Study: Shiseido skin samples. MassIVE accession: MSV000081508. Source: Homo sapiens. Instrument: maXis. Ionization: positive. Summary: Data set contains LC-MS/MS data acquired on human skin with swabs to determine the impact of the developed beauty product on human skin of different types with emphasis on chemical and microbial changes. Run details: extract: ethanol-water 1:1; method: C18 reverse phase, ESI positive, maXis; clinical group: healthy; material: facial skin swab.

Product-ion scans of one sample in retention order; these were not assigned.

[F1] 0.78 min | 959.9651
234.943 9
469.367 12
667.659 17
701.782 12
709.706 13
820.268 6
911.626 15
924.607 12
958.183 3
958.268 4
959.971 100

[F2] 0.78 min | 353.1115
193.042 5
218.142 4
219.055 12
220.055 5
237.148 7
239.072 5
245.067 4
261.073 4
263.082 23
272.895 6
298.909 4
307.108 100
308.107 25
310.880 5
311.857 7
327.888 5
339.301 4
353.110 5

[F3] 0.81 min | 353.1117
101.056 8
159.028 6
175.028 7
197.005 7
205.039 6
211.055 8
219.057 12
220.063 9
237.064 9
263.079 24
264.120 9
267.072 7
294.870 13
307.108 100
307.221 8
308.120 9
309.115 8
351.239 11

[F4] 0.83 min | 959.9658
530.040 10
705.801 6
718.647 15
719.126 2
737.727 9
794.625 4
816.131 9
838.633 6
860.786 20
959.968 100

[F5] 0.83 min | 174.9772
106.990 5
107.006 3
120.954 9
140.959 21
156.968 26
158.003 30
174.979 100

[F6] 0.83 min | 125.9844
82.102 28
89.941 100
99.001 80
108.998 77
117.013 63

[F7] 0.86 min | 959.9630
427.859 23
601.903 3
678.650 14
688.744 12
812.579 24
825.968 20
910.659 11
949.993 5
950.556 9
959.955 100

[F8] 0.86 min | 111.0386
87.002 20
89.511 25
90.525 100
92.986 15
99.533 29
100.181 9

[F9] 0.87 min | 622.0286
211.901 13
229.929 15
248.918 11
285.950 12
309.951 11
315.326 16
353.948 11
373.964 14
390.848 12
392.839 11
428.842 15
438.334 10
477.993 18
537.463 11
537.765 18
556.815 10
590.360 11
622.032 100

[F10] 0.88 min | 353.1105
174.983 7
175.025 5
193.036 5
193.124 8
237.065 14
263.084 9
264.099 9
272.883 4
307.109 100
307.149 7
308.110 15
308.901 12
309.102 5
335.212 6
342.893 4
351.208 7

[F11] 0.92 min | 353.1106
89.075 6
185.038 3
198.132 4
207.042 4
218.904 7
219.054 8
222.932 4
237.064 11
263.074 9
307.104 100
308.111 19
324.879 3

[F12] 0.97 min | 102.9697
84.959 100
85.116 4
88.023 44
90.019 31
97.029 52
102.972 20
